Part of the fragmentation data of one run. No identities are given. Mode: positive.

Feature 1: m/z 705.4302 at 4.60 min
365.1370 999
366.1401 186
702.9433 20
705.4213 218

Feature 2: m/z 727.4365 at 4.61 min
89.0557 23
121.0613 10
133.0829 35
144.0725 13
155.0965 11
166.0890 10
177.1106 44
188.1025 9
199.1234 9
221.1401 24
247.2083 16
291.2348 20
716.4441 18
716.9512 9
724.4204 20
724.9573 105
725.4572 99
727.4340 999

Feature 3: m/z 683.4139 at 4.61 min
89.0546 24
133.0840 56
155.0978 21
165.0876 14
166.0884 11
177.1124 55
199.1247 12
221.1375 31
243.1500 18
265.1630 12
291.2333 21
365.1381 35
366.1401 45
672.9230 12
680.4011 26
680.9276 78
681.4305 64
683.4080 999

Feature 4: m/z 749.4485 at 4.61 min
89.0566 36
133.0838 51
134.0859 9
177.1115 55
188.1024 13
210.1159 15
221.1399 10
243.1497 13
247.2049 20
254.1383 9
291.2288 24
407.2142 10
451.2340 10
738.4521 14
746.4407 14
746.9685 134
747.4714 97
749.4476 999

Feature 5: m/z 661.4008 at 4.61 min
89.0555 34
131.0663 15
133.0834 63
155.0959 15
165.0912 15
166.0886 15
177.1113 40
199.1256 26
221.1386 19
243.1522 16
247.2059 14
291.2322 24
365.1364 22
650.4019 21
658.3891 21
658.9117 72
659.4178 60
661.3945 999

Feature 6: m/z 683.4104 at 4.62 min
89.0556 21
133.0834 35
155.0952 10
177.1117 36
199.1254 13
221.1391 22
243.1511 15
291.2331 14
337.1045 8
365.1383 25
366.1404 15
672.4160 12
672.9149 13
673.4152 8
680.3969 21
680.9303 140
681.4327 89
683.4081 999

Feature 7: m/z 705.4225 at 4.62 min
89.0568 26
133.0836 45
155.1008 9
166.0900 11
177.1113 29
199.1253 16
209.1171 13
221.1415 20
276.1532 14
291.2312 12
365.1363 74
366.1401 17
451.2305 10
694.9252 10
702.4112 20
702.9421 110
703.4462 103
705.4212 999

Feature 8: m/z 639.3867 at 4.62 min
87.0383 13
89.0558 31
121.0615 14
133.0833 37
155.0980 11
165.0898 13
177.1116 41
199.1245 15
221.1398 26
243.1514 16
247.2054 18
291.2314 23
628.3856 13
628.8942 11
636.3727 25
636.9048 65
637.4044 51
639.3815 999

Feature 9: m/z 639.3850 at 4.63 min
85.0970 9
89.0562 28
127.1454 8
133.0839 38
155.0977 9
166.0891 10
177.1103 35
199.1248 15
221.1377 21
265.1656 15
291.2349 12
628.3914 16
628.8979 17
629.4045 8
636.3738 20
636.9030 98
637.4075 66
639.3831 999

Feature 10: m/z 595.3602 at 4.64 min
89.0553 30
121.0606 20
133.0824 43
155.0981 14
166.0895 15
177.1118 32
199.1262 12
221.1369 19
247.2035 11
291.2316 20
301.1548 18
302.1599 16
584.3618 14
584.8724 12
592.3485 27
592.8777 31
593.3807 30
595.3563 999

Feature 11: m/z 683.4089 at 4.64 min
89.0559 28
133.0828 27
155.0978 15
177.1140 18
221.1356 28
243.1517 16
247.2088 12
265.1717 12
337.1044 15
365.1355 17
366.1374 19
407.2079 13
672.4200 18
672.9280 15
680.4011 17
680.9250 67
681.4314 75
683.4086 999

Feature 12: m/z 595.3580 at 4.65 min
89.0558 15
121.0617 13
133.0831 42
155.0987 18
166.0885 13
177.1109 31
199.1259 15
243.1540 12
265.1674 13
301.1550 24
302.1595 20
304.1823 14
584.3663 24
584.8669 20
592.3478 43
592.8797 55
593.3773 52
595.3564 999

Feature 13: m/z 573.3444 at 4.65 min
89.0551 32
121.0627 15
133.0845 33
165.0897 23
177.1109 31
199.1245 14
221.1388 27
243.1527 17
247.2105 13
265.1641 13
276.1602 12
291.2309 16
562.3497 14
570.3344 34
570.6668 17
570.8513 38
571.3593 38
573.3439 999

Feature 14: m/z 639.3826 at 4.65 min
89.0567 22
121.0609 20
133.0842 57
165.0902 19
177.1084 27
199.1241 36
209.1109 13
217.1281 14
221.1336 23
243.1481 15
276.1519 15
291.2373 41
451.2369 18
628.4004 21
636.3689 22
636.8965 88
637.4047 56
639.3820 999

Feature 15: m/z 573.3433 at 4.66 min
89.0555 20
121.0600 14
133.0843 30
155.0965 20
166.0900 20
177.1143 13
188.1029 15
291.2302 16
337.1050 10
359.2953 12
562.3492 14
570.3352 29
570.6647 42
570.8593 40
571.0063 31
571.3495 34
571.4109 10
573.3436 999

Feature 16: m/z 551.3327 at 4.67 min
85.0967 28
89.0562 19
133.0829 47
155.0975 11
165.0910 18
166.0882 15
177.1096 22
199.1273 12
221.1393 22
247.2084 13
254.1445 12
276.1572 12
540.3364 11
540.8412 13
548.3233 39
548.8476 24
549.3633 34
551.3316 999

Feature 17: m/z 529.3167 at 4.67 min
85.0999 16
89.0554 37
102.0658 14
121.0618 26
133.0803 37
135.0774 9
177.1116 24
221.1378 11
259.1577 10
455.2543 16
455.7458 11
496.2466 9
526.3016 32
526.6428 27
526.8356 46
526.9865 12
527.3328 10
529.3177 999

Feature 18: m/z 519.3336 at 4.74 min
89.0566 24
133.0858 31
517.3715 999
519.3330 490

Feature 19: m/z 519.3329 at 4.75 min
133.0834 30
166.0879 23
177.1114 25
221.1387 20
508.8405 20
516.3257 22
516.8469 22
517.3721 999
519.3326 859

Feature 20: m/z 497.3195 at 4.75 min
85.0975 19
89.0563 49
99.1138 28
124.0770 12
133.0831 35
146.0933 21
155.0964 11
177.1109 41
221.1390 28
265.1648 11
301.2240 13
327.2005 27
486.3341 15
486.8290 10
494.3146 29
494.8173 15
495.3884 33
497.3193 999

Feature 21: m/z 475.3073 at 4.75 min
89.0568 40
165.0893 87
373.2166 22
472.3037 22
473.3457 999
475.3070 759

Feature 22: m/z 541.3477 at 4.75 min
89.0572 48
124.0810 15
131.0661 11
133.0823 32
177.1100 58
221.1405 29
253.1336 13
276.1502 12
330.7070 11
371.2324 29
462.4579 11
495.3993 14
521.2598 11
530.3414 31
538.3378 32
539.3547 27
539.4168 27
541.3453 999

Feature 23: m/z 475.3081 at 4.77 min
89.0574 17
133.0853 46
165.0911 22
177.1091 30
472.2932 32
472.8034 26
473.3457 832
475.3073 999

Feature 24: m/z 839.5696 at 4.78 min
133.0823 11
835.6262 17
837.5592 6
838.0296 5
839.5697 999

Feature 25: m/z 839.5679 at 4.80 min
818.5806 5
835.6190 12
836.6213 16
839.5692 999

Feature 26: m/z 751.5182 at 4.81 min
749.5076 10
751.5175 999

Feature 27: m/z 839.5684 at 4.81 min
572.3439 6
818.5826 6
835.6262 8
836.6292 12
839.5706 999

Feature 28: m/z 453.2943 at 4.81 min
89.0553 26
113.1291 9
133.0837 29
168.1080 11
177.1152 14
188.1062 16
210.1187 13
221.1332 11
243.1501 8
289.1648 9
341.4178 8
351.1996 12
442.3055 9
442.8022 8
450.2726 8
450.7861 9
451.2914 16
453.2938 999

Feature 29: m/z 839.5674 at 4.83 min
133.0732 6
161.1135 7
367.2842 8
495.2662 6
527.3536 6
835.6202 12
836.6235 8
837.5736 10
839.5687 999

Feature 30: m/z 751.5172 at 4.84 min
751.5179 999

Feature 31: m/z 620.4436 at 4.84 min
475.9970 17
477.9854 42
540.0074 71
541.0071 14
558.0154 36
620.4439 999

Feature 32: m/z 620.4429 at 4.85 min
475.9917 16
477.9839 31
540.0072 67
558.0091 27
620.4423 999

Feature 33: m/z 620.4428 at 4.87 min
245.9390 18
321.2412 34
331.9546 16
393.9680 16
475.9916 22
477.9915 20
540.0078 58
558.0157 31
620.4422 999

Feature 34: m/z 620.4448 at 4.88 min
269.9400 21
321.2363 24
333.9534 21
391.9736 23
393.9721 31
455.9911 26
475.9962 19
477.9921 37
540.0057 116
558.0101 37
620.4416 999

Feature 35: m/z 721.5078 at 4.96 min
89.0555 16
314.9755 12
327.0874 18
351.1856 13
365.1754 12
385.1814 20
410.2013 12
412.3073 15
439.2332 16
445.2287 26
446.2281 18
452.1132 14
642.2630 19
705.1526 13
708.4388 24
717.7130 14
719.5179 41
721.5076 999

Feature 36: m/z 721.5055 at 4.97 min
139.0773 17
264.9429 19
280.1229 17
365.1373 30
366.1390 16
367.2700 17
367.3016 16
374.2314 13
375.2513 18
393.7008 19
407.0530 21
446.2260 17
530.4289 14
538.3751 13
608.2057 14
719.4172 16
719.5079 14
721.5076 999

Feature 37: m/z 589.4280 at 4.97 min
163.0845 20
191.0865 21
233.0771 23
270.9637 15
284.7221 15
311.0945 14
340.1855 16
357.2022 16
363.2646 15
405.3170 18
431.1919 15
444.3518 17
458.1951 14
573.1996 15
586.0627 18
587.4171 34
587.5309 38
589.4305 999

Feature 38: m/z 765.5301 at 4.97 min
133.0871 18
180.0873 17
237.1741 22
293.0123 19
351.1388 25
355.2341 18
407.3066 18
409.1730 17
412.1851 24
413.1607 31
424.2558 17
425.1585 19
427.2788 18
465.3047 17
586.3320 25
729.3459 20
763.3257 18
765.5341 999

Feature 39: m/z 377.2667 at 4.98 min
89.0528 167
133.0849 133
151.0861 51
152.9865 38
160.1096 34
162.1315 55
177.1103 75
184.2139 32
185.0477 43
195.1213 178
206.9699 55
208.9953 46
219.1083 44
261.0459 32
263.2698 34
333.2175 41
375.2805 41
377.2678 999

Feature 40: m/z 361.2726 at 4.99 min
119.0685 66
139.1041 76
155.0293 76
159.9829 86
161.1295 86
163.0461 69
163.0697 69
167.0205 105
169.9834 82
202.0457 53
215.0126 92
233.0824 59
251.0490 82
291.0855 69
313.8423 69
359.3326 79
361.2722 999

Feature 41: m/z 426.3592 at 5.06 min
85.0251 177
180.9976 55
194.1994 40
195.1781 68
264.2059 56
273.0422 83
315.1648 66
319.8337 68
323.1334 43
339.2232 38
355.2613 49
367.2813 53
368.2716 49
368.7038 51
379.9505 38
421.9878 40
424.2025 47
426.3614 999

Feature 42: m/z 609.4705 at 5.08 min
85.0964 52
89.0572 50
117.0910 103
133.0973 70
195.1202 61
291.1301 57
297.0297 59
312.2164 61
315.2359 59
337.1111 57
340.2682 50
450.2976 52
453.0980 55
552.4665 50
570.2917 83
606.4030 146
607.3606 52
609.4683 999

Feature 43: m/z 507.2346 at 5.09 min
99.0736 66
189.1619 68
210.1146 71
246.1314 86
279.1494 66
345.1172 86
359.0351 74
373.3108 66
396.3469 74
424.6891 100
445.1274 80
449.1783 66
464.8498 77
504.3354 103
504.3762 74
504.8298 111
505.3473 94
507.2355 999

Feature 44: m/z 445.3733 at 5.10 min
149.0996 92
151.0751 68
153.0480 89
165.0879 511
165.1591 80
166.0958 59
190.1591 89
193.1237 59
215.1584 95
218.1252 62
283.1083 77
293.2863 284
327.2343 92
349.3153 62
359.2958 68
427.3527 151
443.3362 999
445.3774 384

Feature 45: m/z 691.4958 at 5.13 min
126.0171 46
274.1490 46
315.2656 42
327.1173 55
337.1057 42
348.8512 40
409.2445 38
451.2202 42
487.3889 42
608.1268 57
619.3473 40
622.9998 40
631.4211 61
656.4177 52
656.4736 46
671.7391 57
689.4784 118
691.4985 999

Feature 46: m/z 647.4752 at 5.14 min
190.1200 47
317.2260 36
327.2296 38
329.2555 39
337.0182 35
337.1033 999
337.7148 38
338.1115 201
383.0660 41
427.0887 39
498.3250 53
580.2486 39
610.4047 39
629.4246 68
644.0146 44
644.5818 38
645.2817 39
645.9093 69

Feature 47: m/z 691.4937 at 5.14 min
95.0821 59
123.0462 55
133.0921 49
177.1112 59
189.1599 53
279.2086 59
285.1279 55
295.2269 62
332.1809 64
337.1038 85
361.2335 51
450.1563 49
474.4066 49
627.0328 53
688.5331 66
689.4567 66
689.7278 59
691.4995 999

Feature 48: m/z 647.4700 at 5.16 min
121.1016 33
155.0938 33
188.1144 36
274.2178 34
292.2009 33
321.1666 34
337.1052 999
338.1041 115
338.9921 44
413.1772 36
523.4689 33
577.3693 33
587.4009 38
604.9578 38
644.5824 33
645.2709 36
645.4297 50
647.4683 740

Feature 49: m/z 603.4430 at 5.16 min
126.0165 41
133.0828 41
173.0968 39
191.1403 46
209.0865 36
223.1075 38
235.1529 38
244.0544 39
248.2450 39
261.1385 62
337.1013 43
379.2608 36
516.7670 64
583.4860 38
600.3937 38
601.3569 43
601.4034 80
603.4421 999

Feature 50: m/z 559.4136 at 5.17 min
131.0831 55
166.0872 45
209.1292 71
233.2168 49
265.0992 62
297.0529 47
337.2409 60
355.0887 43
367.6993 43
373.1677 53
395.2621 41
430.3893 45
492.3753 55
517.3113 55
557.2977 60
557.3678 128
557.4296 51
559.4206 999

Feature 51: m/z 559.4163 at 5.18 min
174.0596 47
179.1393 45
183.1398 37
241.1661 52
275.1281 43
337.2346 72
338.1083 54
351.1707 41
355.0779 54
360.2916 39
373.2344 62
489.7163 41
514.2147 43
522.4417 43
534.3765 45
557.3544 157
557.3950 188
559.4197 999

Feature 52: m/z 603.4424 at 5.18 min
203.0534 84
219.0449 75
222.0957 48
250.1253 61
276.1922 48
279.1929 64
337.1001 95
365.1092 59
396.2840 77
407.3560 64
507.2789 48
526.1506 66
578.3395 52
588.4447 48
600.4094 114
601.2863 73
601.3820 77
603.4391 999

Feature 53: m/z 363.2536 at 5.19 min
80.9426 402
90.9734 305
105.0238 305
197.0483 305
220.1825 280
226.9507 219
250.0855 244
251.0404 207
314.1611 207
342.1970 390
343.2365 231
361.1356 280
361.2227 256
361.2805 231
361.3239 463
363.2572 999

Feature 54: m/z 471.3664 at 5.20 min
109.0648 43
178.9494 49
222.0699 27
232.9521 49
249.1422 40
265.1417 32
285.0085 32
291.1643 32
301.9955 36
319.0813 32
337.0988 27
349.3097 27
354.1591 53
407.3338 33
413.2189 30
468.8399 50
469.3203 70
471.3645 999

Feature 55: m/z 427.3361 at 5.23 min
109.1018 76
122.0163 73
125.1260 43
133.0568 52
165.0879 41
191.0257 37
210.1377 52
211.1162 39
223.0889 39
227.9035 41
235.0038 47
240.1792 50
310.2539 52
366.1305 84
367.1709 43
398.3353 52
425.3244 84
427.3382 999

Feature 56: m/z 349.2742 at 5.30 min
89.0560 47
220.1816 33
225.0434 32
261.9873 51
266.9995 24
287.2720 26
291.1566 33
314.1356 30
315.1941 24
349.2706 999

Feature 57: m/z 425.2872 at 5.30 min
181.0773 45
203.1321 40
203.1758 28
215.1816 38
230.2109 42
231.1429 29
247.1362 36
265.1547 47
271.2293 45
324.0750 38
343.1536 31
379.9820 42
381.3100 50
423.1713 42
423.2174 38
423.2800 29
423.3751 61
425.2878 999

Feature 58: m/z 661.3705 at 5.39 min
131.0656 83
164.0767 68
200.0090 58
337.1048 999
338.1108 294
347.2585 291
363.0426 60
374.2273 60
397.2558 58
437.2773 60
438.7169 65
513.3578 73
564.3493 63
625.5673 68
641.4835 60
643.4987 68
658.4418 83
659.4445 100

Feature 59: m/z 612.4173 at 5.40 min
99.0758 68
137.0546 65
186.1163 65
234.1790 94
244.1638 56
295.1875 63
337.1060 92
371.2922 60
393.3559 63
413.3786 87
445.3921 68
531.1452 77
560.0093 60
596.2869 82
609.4494 68
609.4937 87
610.5760 138
612.4115 999

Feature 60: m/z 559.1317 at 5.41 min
81.0273 27
87.0414 38
145.0880 26
176.0765 28
223.0646 79
333.8077 26
337.1080 45
355.0677 53
357.0696 72
358.0764 39
372.0981 45
525.4651 28
556.9818 40
557.0349 27
557.2942 28
557.3271 35
557.4550 51
559.1324 999

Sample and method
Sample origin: Homo sapiens
Instrument: maXis
Sample: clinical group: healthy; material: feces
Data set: DrugMetabolism
